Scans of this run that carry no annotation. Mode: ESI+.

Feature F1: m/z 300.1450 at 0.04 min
-----
155.0081 = 0.048
164.9138 = 0.050
168.2041 = 0.159
186.1262 = 0.050
191.8800 = 0.071
205.0134 = 0.071
212.1306 = 0.100
213.0710 = 0.113
214.9136 = 0.074
217.9157 = 0.088
226.2441 = 0.085
240.1617 = 0.251
241.0174 = 0.126
254.2111 = 0.085
256.1837 = 0.103
258.9370 = 0.044
273.2339 = 0.065
282.2203 = 0.864
283.1854 = 1.000
-----

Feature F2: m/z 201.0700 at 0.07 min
-----
86.0095 = 0.108
100.1204 = 0.101
100.9248 = 0.096
115.0427 = 0.155
119.9838 = 0.066
129.0734 = 0.065
142.0548 = 0.298
159.0339 = 0.267
160.1882 = 0.079
173.1041 = 0.169
179.0436 = 0.158
183.2336 = 1.000
-----

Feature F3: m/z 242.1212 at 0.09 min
-----
82.9898 = 0.046
106.0864 = 0.175
111.0865 = 0.313
115.1157 = 0.058
121.0160 = 0.129
141.9526 = 0.153
149.0905 = 0.052
165.9105 = 0.302
168.1820 = 0.070
169.9552 = 0.074
171.0193 = 0.154
172.2166 = 0.161
182.0517 = 0.279
195.9391 = 0.197
198.9966 = 0.142
200.1412 = 0.144
206.0926 = 0.051
215.0401 = 0.041
222.9731 = 0.095
224.1302 = 1.000
225.0995 = 0.619
-----

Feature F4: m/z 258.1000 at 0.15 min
-----
86.0224 = 0.053
144.1335 = 0.049
161.1544 = 0.045
163.1104 = 0.071
186.0192 = 0.049
198.2248 = 0.177
199.0800 = 0.048
201.1937 = 0.112
214.2151 = 0.074
216.1000 = 0.110
222.1750 = 0.091
229.1399 = 0.069
238.1862 = 0.042
240.1563 = 1.000
241.1254 = 0.316
-----

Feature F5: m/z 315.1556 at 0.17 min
-----
82.9874 = 0.063
123.9982 = 0.301
148.9050 = 0.064
168.0705 = 0.055
184.1906 = 0.071
187.0448 = 0.172
189.0149 = 0.071
195.0519 = 0.143
197.0775 = 0.076
209.1295 = 0.059
217.0106 = 0.086
222.2569 = 0.125
223.1606 = 0.076
229.9917 = 0.053
231.2421 = 0.054
239.0150 = 0.121
241.1837 = 0.072
256.1381 = 0.088
257.1334 = 0.250
263.2164 = 0.054
267.1774 = 0.109
269.2931 = 0.352
273.1539 = 0.223
274.1514 = 0.057
279.2946 = 0.156
283.1607 = 0.153
297.2432 = 1.000
298.3521 = 0.341
-----

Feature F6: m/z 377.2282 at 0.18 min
-----
95.9294 = 0.185
128.9533 = 0.529
135.0197 = 0.180
144.0629 = 0.251
164.9307 = 0.232
260.8625 = 0.382
263.7422 = 0.151
278.8512 = 0.852
296.8637 = 1.000
336.1921 = 0.173
-----

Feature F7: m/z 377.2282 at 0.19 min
-----
99.0953 = 0.080
123.1452 = 0.072
153.0402 = 0.175
197.0643 = 0.114
207.0994 = 0.151
208.2295 = 0.087
219.1277 = 0.062
229.9899 = 0.147
245.1325 = 0.117
247.1244 = 0.078
254.1668 = 0.220
272.3029 = 0.262
272.9529 = 0.158
278.9601 = 0.248
280.1863 = 0.092
289.0424 = 0.121
291.9835 = 0.297
292.8966 = 0.155
308.9827 = 0.083
317.0115 = 0.440
317.8686 = 0.248
319.0888 = 0.215
321.3221 = 0.153
341.1414 = 0.083
348.7268 = 0.121
349.9642 = 0.371
359.0166 = 1.000
360.0156 = 0.296
-----

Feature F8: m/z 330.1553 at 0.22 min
-----
73.0979 = 0.105
84.0102 = 0.220
101.0930 = 0.132
108.9294 = 0.083
123.0773 = 0.137
176.0121 = 0.108
186.0204 = 0.171
207.1590 = 1.000
210.0545 = 0.131
213.2309 = 0.203
245.0057 = 0.395
250.0779 = 0.092
252.1897 = 0.184
252.9478 = 0.130
254.0977 = 0.099
255.0100 = 0.096
256.1122 = 0.192
263.1741 = 0.094
267.0979 = 0.099
269.2096 = 0.100
270.1160 = 0.406
270.9536 = 0.128
272.1571 = 0.290
284.2507 = 0.083
294.8875 = 0.095
311.2363 = 0.092
312.1588 = 0.325
313.1753 = 0.595
-----

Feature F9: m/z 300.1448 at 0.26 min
-----
67.0861 = 0.058
99.1047 = 0.070
109.1238 = 0.065
111.0393 = 0.051
112.0579 = 0.057
113.9232 = 0.069
126.0386 = 0.113
137.1214 = 0.040
141.8967 = 0.054
147.9376 = 0.043
154.0353 = 0.055
157.0512 = 0.058
164.1953 = 0.043
170.1501 = 0.080
185.2013 = 0.067
195.0555 = 0.109
200.1646 = 0.087
238.0177 = 0.050
256.1732 = 0.063
276.9421 = 0.086
282.2453 = 0.832
283.1852 = 1.000
-----

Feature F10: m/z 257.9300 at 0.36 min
-----
128.0353 = 0.082
156.1392 = 0.090
169.0794 = 0.071
170.1962 = 0.051
183.2053 = 0.064
198.1718 = 0.076
200.2142 = 0.043
211.2307 = 0.041
215.1188 = 0.072
221.8963 = 0.054
223.1706 = 0.049
225.8739 = 0.127
229.2489 = 0.195
239.2189 = 0.186
240.1895 = 1.000
241.1641 = 0.596
241.8066 = 0.066
-----

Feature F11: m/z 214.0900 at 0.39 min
-----
86.0340 = 0.158
97.0431 = 0.056
100.1393 = 0.123
113.8944 = 0.099
153.9832 = 0.062
155.0005 = 0.047
156.1995 = 0.050
158.0624 = 0.327
172.2052 = 0.078
177.8645 = 0.253
196.1281 = 1.000
-----

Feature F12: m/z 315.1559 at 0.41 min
-----
133.1693 = 0.048
145.0204 = 0.044
166.1691 = 0.110
166.9292 = 0.055
173.0173 = 0.044
182.1025 = 0.051
183.1129 = 0.052
186.9622 = 0.166
191.2133 = 0.163
195.1084 = 0.099
198.0174 = 0.042
201.0775 = 0.077
211.0311 = 0.125
230.2115 = 0.112
232.9861 = 0.162
240.2079 = 0.267
250.9423 = 0.174
255.3049 = 0.147
255.9440 = 0.147
257.1888 = 1.000
269.1573 = 0.256
271.0848 = 0.055
273.1586 = 0.126
274.2348 = 0.172
295.3607 = 0.067
296.2811 = 0.126
297.2785 = 0.895
298.1695 = 0.284
-----

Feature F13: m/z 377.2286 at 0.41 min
-----
124.0682 = 0.141
128.9538 = 0.433
144.0622 = 0.279
199.0783 = 0.209
256.8917 = 0.317
260.8625 = 0.587
274.8930 = 0.214
278.8504 = 1.000
282.8677 = 0.145
292.8735 = 0.273
296.8631 = 0.958
316.8193 = 0.312
336.1943 = 0.337
349.7308 = 0.161
-----

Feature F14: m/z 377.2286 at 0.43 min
-----
123.0645 = 0.117
156.8666 = 0.045
161.0569 = 0.081
191.0545 = 0.110
192.9719 = 0.108
194.9273 = 0.056
197.1463 = 0.056
263.0284 = 0.047
278.8940 = 0.225
279.8622 = 0.044
282.7859 = 0.042
291.8173 = 0.050
293.0445 = 0.072
303.1378 = 0.044
314.0746 = 0.059
317.0170 = 0.482
319.1183 = 0.100
323.1700 = 0.064
329.2154 = 0.061
335.3074 = 0.061
336.2714 = 0.148
337.0602 = 0.049
340.9359 = 0.266
350.0877 = 0.151
357.7868 = 0.069
358.9944 = 1.000
368.8924 = 0.052
-----

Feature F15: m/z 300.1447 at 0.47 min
-----
88.1111 = 0.044
106.1078 = 0.045
113.8756 = 0.045
122.0854 = 0.061
131.9354 = 0.101
133.8671 = 0.093
138.0277 = 0.067
158.8414 = 0.049
162.0220 = 0.047
164.8987 = 0.048
168.0029 = 0.060
180.1201 = 0.074
180.8132 = 0.053
186.0343 = 0.113
236.1151 = 0.094
240.1059 = 0.172
240.9146 = 0.145
256.1031 = 0.042
258.0918 = 0.057
263.9818 = 0.097
282.1939 = 0.661
283.2129 = 1.000
-----

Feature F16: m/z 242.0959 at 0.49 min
-----
106.0649 = 0.016
196.0791 = 0.007
201.0695 = 0.016
214.0890 = 0.006
242.0962 = 1.000
-----

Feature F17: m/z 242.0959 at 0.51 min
-----
88.0227 = 0.104
98.0560 = 0.056
114.0918 = 0.051
149.0982 = 0.101
156.0672 = 0.053
198.8440 = 0.186
205.2502 = 0.061
223.0413 = 0.071
224.2175 = 1.000
225.1532 = 0.255
-----

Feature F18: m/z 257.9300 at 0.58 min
-----
156.1401 = 0.114
170.1061 = 0.160
184.9324 = 0.054
198.1742 = 0.075
201.1178 = 0.054
211.8938 = 0.044
216.9426 = 0.118
221.7666 = 0.049
240.2367 = 1.000
241.1464 = 0.379
-----

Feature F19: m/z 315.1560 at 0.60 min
-----
96.9533 = 0.044
126.1426 = 0.100
137.0215 = 0.084
139.1010 = 0.055
148.9382 = 0.072
152.9413 = 0.079
163.0416 = 0.137
184.9054 = 0.073
187.1440 = 0.166
204.1399 = 0.164
212.2290 = 0.059
217.2317 = 0.070
229.2328 = 0.055
231.0580 = 0.084
241.1223 = 0.062
243.1574 = 0.045
255.1901 = 0.149
257.1154 = 0.384
268.3047 = 0.127
269.2272 = 0.570
271.0502 = 0.276
273.0993 = 0.353
278.2647 = 0.068
283.2331 = 0.162
284.9511 = 0.086
296.6851 = 0.129
297.3687 = 1.000
298.3610 = 0.265
-----

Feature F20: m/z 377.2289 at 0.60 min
-----
128.9538 = 0.307
144.0637 = 0.206
148.1262 = 0.109
256.8925 = 0.330
260.8637 = 0.311
278.8515 = 1.000
296.8637 = 0.984
303.9850 = 0.113
316.8182 = 0.252
334.0547 = 0.116
340.8286 = 0.172
347.9045 = 0.143
358.8354 = 0.147
-----

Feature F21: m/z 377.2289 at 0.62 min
-----
97.1304 = 0.046
123.0132 = 0.047
136.9268 = 0.117
181.1152 = 0.048
237.2422 = 0.045
246.1076 = 0.052
249.8263 = 0.068
254.3180 = 0.043
265.0852 = 0.053
269.1488 = 0.065
274.9297 = 0.075
278.7747 = 0.195
293.1283 = 0.059
303.0920 = 0.071
313.8729 = 0.123
315.0147 = 0.127
316.7904 = 0.301
319.0732 = 0.183
327.6991 = 0.048
329.0716 = 0.084
331.2447 = 0.048
333.3997 = 0.080
334.1590 = 0.082
334.9032 = 0.141
347.9530 = 0.117
349.9868 = 0.179
358.9519 = 1.000
359.8760 = 0.167
-----

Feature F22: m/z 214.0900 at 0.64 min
-----
88.1111 = 0.162
122.0275 = 0.174
152.0266 = 0.119
156.0235 = 0.101
157.0835 = 0.060
161.1721 = 0.155
168.2041 = 0.137
172.0507 = 0.282
173.0213 = 0.042
196.2053 = 0.552
197.2472 = 1.000
-----

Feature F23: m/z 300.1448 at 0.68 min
-----
136.0156 = 0.052
152.1442 = 0.042
192.0762 = 0.041
203.9797 = 0.057
213.1332 = 0.080
229.2323 = 0.049
240.0046 = 0.057
254.2788 = 0.180
272.2155 = 0.057
282.0881 = 0.575
283.1917 = 1.000
-----

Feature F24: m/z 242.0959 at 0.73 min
-----
106.0647 = 0.017
186.0578 = 0.005
196.0787 = 0.008
201.0690 = 0.013
214.0898 = 0.006
242.0960 = 1.000
-----

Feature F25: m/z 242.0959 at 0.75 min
-----
128.1140 = 0.061
144.1603 = 0.043
167.0337 = 0.043
169.0654 = 0.109
182.1506 = 0.281
183.1633 = 0.184
198.1174 = 0.068
199.0430 = 0.125
201.0588 = 0.052
209.2537 = 0.045
213.9767 = 0.077
223.9201 = 1.000
225.0090 = 0.314
-----

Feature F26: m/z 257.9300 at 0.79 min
-----
69.0367 = 0.104
101.0294 = 0.152
108.9216 = 0.083
117.1286 = 0.096
138.1400 = 0.040
139.9889 = 0.101
142.1410 = 0.043
148.8555 = 0.121
156.0843 = 0.087
170.1922 = 0.196
183.0574 = 0.091
183.9781 = 0.043
189.2156 = 0.065
197.8061 = 0.169
199.1516 = 0.057
201.1540 = 0.074
212.1576 = 0.053
213.2527 = 0.047
214.1268 = 0.053
215.9083 = 0.113
223.2058 = 0.213
225.1466 = 0.059
239.2661 = 0.145
240.2241 = 1.000
241.2088 = 0.492
242.2077 = 0.112
-----

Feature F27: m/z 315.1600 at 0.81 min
-----
90.9413 = 0.126
112.0860 = 0.057
124.9830 = 0.074
137.0120 = 0.110
138.0889 = 0.091
149.0176 = 0.152
181.0450 = 0.084
187.1046 = 0.394
199.0652 = 0.162
207.2275 = 0.066
216.9330 = 0.176
217.9977 = 0.054
228.2139 = 0.109
229.9213 = 0.081
233.0289 = 0.047
241.0695 = 0.062
252.7807 = 0.041
254.1665 = 0.077
255.2419 = 0.154
256.1415 = 0.177
256.9678 = 0.713
269.2841 = 0.135
271.0644 = 0.055
272.9143 = 0.077
279.1480 = 0.240
280.1551 = 0.083
297.1718 = 1.000
298.1718 = 0.352
-----

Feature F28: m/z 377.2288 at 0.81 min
-----
96.0378 = 0.128
128.9534 = 0.270
180.8764 = 0.117
180.9045 = 0.168
190.1852 = 0.136
256.8923 = 0.406
260.8616 = 0.545
278.8506 = 0.915
292.8719 = 0.150
296.8634 = 1.000
316.8173 = 0.341
319.9198 = 0.125
320.7740 = 0.138
340.8251 = 0.241
-----

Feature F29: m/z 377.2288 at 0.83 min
-----
109.0258 = 0.060
149.0771 = 0.070
156.0062 = 0.097
157.8568 = 0.074
194.7754 = 0.057
212.0388 = 0.062
223.2056 = 0.051
233.1945 = 0.054
237.2892 = 0.092
246.7998 = 0.060
254.2659 = 0.059
279.0918 = 0.142
285.1354 = 0.152
287.3259 = 0.065
289.2796 = 0.077
293.0327 = 0.204
310.3820 = 0.118
316.9598 = 0.721
318.1198 = 0.108
319.2339 = 0.180
321.0623 = 0.088
333.1699 = 0.112
336.0891 = 0.225
345.0722 = 0.064
349.2485 = 0.162
350.0869 = 0.414
359.0826 = 1.000
360.2480 = 0.177
-----

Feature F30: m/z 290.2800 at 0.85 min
-----
169.0390 = 0.173
204.9502 = 0.054
227.1301 = 0.318
230.1457 = 0.059
232.0792 = 0.125
248.1113 = 0.059
255.1835 = 0.040
273.0871 = 1.000
-----

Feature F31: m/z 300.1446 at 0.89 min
-----
100.0552 = 0.042
111.8860 = 0.047
116.1536 = 0.050
122.9674 = 0.060
141.9899 = 0.063
168.1061 = 0.057
172.1746 = 0.055
181.1491 = 0.119
212.1815 = 0.045
213.2150 = 0.056
215.9110 = 0.067
221.1961 = 0.076
240.1145 = 0.044
241.0498 = 0.186
242.1395 = 0.046
257.1470 = 0.106
269.0906 = 0.042
281.1208 = 0.041
282.1970 = 0.367
283.2831 = 1.000
-----

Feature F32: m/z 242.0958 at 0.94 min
-----
106.0649 = 0.015
201.0690 = 0.015
242.0961 = 1.000
-----

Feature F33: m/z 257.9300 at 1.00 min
-----
88.1026 = 0.086
114.0202 = 0.072
157.1118 = 0.101
167.1791 = 0.067
169.0731 = 0.229
170.9042 = 0.075
183.1152 = 0.062
191.1629 = 0.093
198.1008 = 0.277
199.1814 = 0.244
202.2025 = 0.110
208.1460 = 0.113
212.2624 = 0.072
213.0137 = 0.111
215.1846 = 0.150
223.1738 = 0.268
229.2811 = 0.041
235.0425 = 0.074
240.2445 = 1.000
241.2512 = 0.650
-----

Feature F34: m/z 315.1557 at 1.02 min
-----
110.0175 = 0.154
128.0102 = 0.098
136.9130 = 0.142
167.1312 = 0.154
173.1402 = 0.135
187.0792 = 0.389
197.0521 = 0.202
199.0202 = 0.203
200.9178 = 0.135
209.0505 = 0.235
215.0564 = 0.204
222.9994 = 0.085
225.9967 = 0.124
233.2375 = 0.100
237.1008 = 0.155
245.1728 = 0.125
255.1884 = 0.272
257.1436 = 0.887
259.0538 = 0.185
267.9376 = 0.126
269.2379 = 0.348
271.1862 = 0.376
272.0257 = 0.104
273.0721 = 0.267
278.8367 = 0.132
283.1334 = 0.318
297.1853 = 1.000
298.0370 = 0.236
-----

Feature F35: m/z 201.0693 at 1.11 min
-----
55.0597 = 0.073
88.1244 = 0.542
100.0719 = 0.065
114.1107 = 0.169
141.9084 = 0.118
145.0945 = 0.135
154.1982 = 0.073
159.0546 = 0.247
159.9881 = 0.243
183.0985 = 1.000
-----

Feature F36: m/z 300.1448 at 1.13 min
-----
113.0590 = 0.047
168.8897 = 0.042
176.1750 = 0.042
181.9568 = 0.071
212.1516 = 0.086
215.1356 = 0.044
219.1790 = 0.055
222.2242 = 0.071
226.1408 = 0.057
229.0900 = 0.053
240.0746 = 0.187
241.1017 = 0.104
242.1645 = 0.109
254.1646 = 0.067
264.2548 = 0.099
265.1216 = 0.056
268.1383 = 0.047
269.9159 = 0.052
281.0297 = 0.053
282.1562 = 0.727
283.1845 = 1.000
-----

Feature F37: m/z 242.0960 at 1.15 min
-----
106.0649 = 0.015
201.0694 = 0.016
242.0962 = 1.000
-----

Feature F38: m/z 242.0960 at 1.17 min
-----
111.0635 = 0.115
112.9357 = 0.203
123.1038 = 0.066
124.0589 = 0.141
127.0620 = 0.072
142.0697 = 0.062
143.0954 = 0.046
145.1048 = 0.057
153.0885 = 0.093
155.1876 = 0.152
157.0593 = 0.130
182.1696 = 0.190
184.2354 = 0.255
192.0771 = 0.105
193.8436 = 0.040
201.1024 = 0.099
207.1582 = 0.116
214.0658 = 0.364
224.0665 = 1.000
-----

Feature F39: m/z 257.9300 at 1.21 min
-----
89.0662 = 0.112
123.1063 = 0.121
157.1329 = 0.060
170.0882 = 0.062
185.9169 = 0.084
197.2221 = 0.141
199.1002 = 0.053
214.1995 = 0.049
215.1308 = 0.310
216.2404 = 0.100
217.0045 = 0.144
240.2623 = 1.000
241.2356 = 0.757
-----

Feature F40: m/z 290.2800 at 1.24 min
-----
169.0968 = 0.148
204.1571 = 0.071
205.0043 = 0.043
227.1772 = 0.141
230.2824 = 0.053
232.0457 = 0.060
248.2784 = 0.068
255.1727 = 0.060
262.2695 = 0.043
273.2155 = 1.000
-----

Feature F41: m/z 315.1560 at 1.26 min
-----
89.1060 = 0.085
111.0585 = 0.045
120.9817 = 0.044
126.0940 = 0.043
144.9355 = 0.072
149.1030 = 0.066
150.0647 = 0.089
153.0571 = 0.076
155.1265 = 0.082
157.9681 = 0.067
163.0351 = 0.048
166.0676 = 0.063
167.0258 = 0.047
183.2171 = 0.179
187.1172 = 0.184
195.1086 = 0.104
225.0327 = 0.104
233.1467 = 0.091
255.0265 = 0.245
256.9290 = 0.811
259.1154 = 0.076
269.1604 = 0.139
273.1531 = 0.100
278.9426 = 0.202
287.1037 = 0.127
297.1397 = 1.000
298.1893 = 0.191
-----

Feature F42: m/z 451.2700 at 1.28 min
-----
217.0724 = 0.059
247.1389 = 0.141
267.1627 = 0.089
279.2492 = 0.053
318.9501 = 0.070
322.8846 = 0.084
330.1993 = 0.062
353.0002 = 0.091
357.0494 = 0.091
364.4237 = 0.132
366.0193 = 0.149
366.8317 = 0.237
369.0981 = 0.098
377.0516 = 0.190
379.9360 = 0.060
388.2671 = 0.058
389.2890 = 0.054
391.1539 = 0.404
392.1399 = 0.163
393.1738 = 0.207
405.1935 = 0.191
406.9532 = 0.143
410.0688 = 0.147
415.0616 = 0.064
423.1269 = 0.078
433.2745 = 1.000
434.3755 = 0.465
441.0175 = 0.064
-----

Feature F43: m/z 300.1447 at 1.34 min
-----
192.9251 = 0.082
212.1862 = 0.139
241.2920 = 0.045
258.2870 = 0.051
265.1898 = 0.054
281.7386 = 0.080
282.9087 = 1.000
-----

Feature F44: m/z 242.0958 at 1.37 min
-----
106.0646 = 0.015
171.1125 = 0.006
196.0782 = 0.005
201.0692 = 0.016
242.0960 = 1.000
-----

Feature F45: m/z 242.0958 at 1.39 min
-----
100.0674 = 0.087
108.9722 = 0.045
111.0372 = 0.171
111.9834 = 0.295
125.1253 = 0.161
142.0858 = 0.066
182.1321 = 0.811
184.0029 = 0.052
185.0399 = 0.301
192.0634 = 0.149
194.2318 = 0.107
196.1480 = 0.046
198.2363 = 0.238
200.1308 = 0.214
200.8406 = 0.070
206.1116 = 0.044
214.2310 = 0.350
215.0993 = 0.111
224.2098 = 1.000
225.1680 = 0.125
-----

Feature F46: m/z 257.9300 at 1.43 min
-----
152.9162 = 0.059
156.1741 = 0.245
166.1764 = 0.072
170.1380 = 0.174
177.9717 = 0.080
188.1360 = 0.066
198.2425 = 0.133
201.2357 = 0.060
212.8940 = 0.127
216.1517 = 0.118
224.9319 = 0.049
226.1809 = 0.092
240.1838 = 1.000
241.1544 = 0.359
-----

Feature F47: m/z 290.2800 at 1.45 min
-----
128.9334 = 0.075
163.0855 = 0.044
169.0742 = 0.083
184.9938 = 0.102
226.9568 = 0.174
227.8079 = 0.054
230.0938 = 0.095
231.0923 = 0.060
232.0056 = 0.048
246.1659 = 0.082
248.0485 = 0.066
272.2625 = 0.292
273.0842 = 1.000
-----

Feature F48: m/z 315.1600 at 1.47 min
-----
85.1067 = 0.053
117.0531 = 0.075
147.9938 = 0.056
167.7989 = 0.055
169.1720 = 0.047
181.1575 = 0.203
182.1747 = 0.097
187.1839 = 0.057
207.0068 = 0.041
224.1742 = 0.052
226.9945 = 0.066
241.1455 = 0.338
254.1526 = 0.224
255.2625 = 0.396
256.9049 = 0.332
269.1567 = 0.133
270.2980 = 0.145
271.0327 = 0.105
273.3304 = 0.151
279.7137 = 0.182
287.2599 = 0.040
297.2124 = 1.000
298.2647 = 0.186
298.9771 = 0.133
-----

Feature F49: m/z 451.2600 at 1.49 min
-----
137.0468 = 0.057
239.1172 = 0.071
242.2060 = 0.089
262.9977 = 0.110
269.2608 = 0.075
278.0896 = 0.058
280.0705 = 0.071
297.3466 = 0.057
312.3478 = 0.078
331.2654 = 0.049
336.2000 = 0.046
339.2721 = 0.075
346.0588 = 0.065
365.9770 = 0.164
367.2129 = 0.070
369.1969 = 0.065
379.3232 = 0.080
386.9558 = 0.050
387.9249 = 0.063
391.2480 = 0.327
393.1368 = 0.209
395.1109 = 0.080
405.3041 = 0.099
407.7134 = 0.073
410.2083 = 0.075
421.1147 = 0.141
433.1483 = 1.000
434.1498 = 0.145
-----

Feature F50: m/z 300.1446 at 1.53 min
-----
114.0187 = 0.044
122.1407 = 0.096
168.1609 = 0.065
202.1823 = 0.047
215.1731 = 0.090
228.1265 = 0.051
241.2686 = 0.053
242.2667 = 0.183
256.0432 = 0.096
265.1547 = 0.060
282.2815 = 0.743
283.1798 = 1.000
-----

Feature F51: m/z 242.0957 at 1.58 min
-----
106.0648 = 0.016
171.1124 = 0.006
196.0784 = 0.006
201.0687 = 0.014
214.0903 = 0.006
242.0961 = 1.000
-----

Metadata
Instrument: LTQ Velos ETD
Run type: pooled QC
Method: LC-MS/MS lipidomics positive mode
Data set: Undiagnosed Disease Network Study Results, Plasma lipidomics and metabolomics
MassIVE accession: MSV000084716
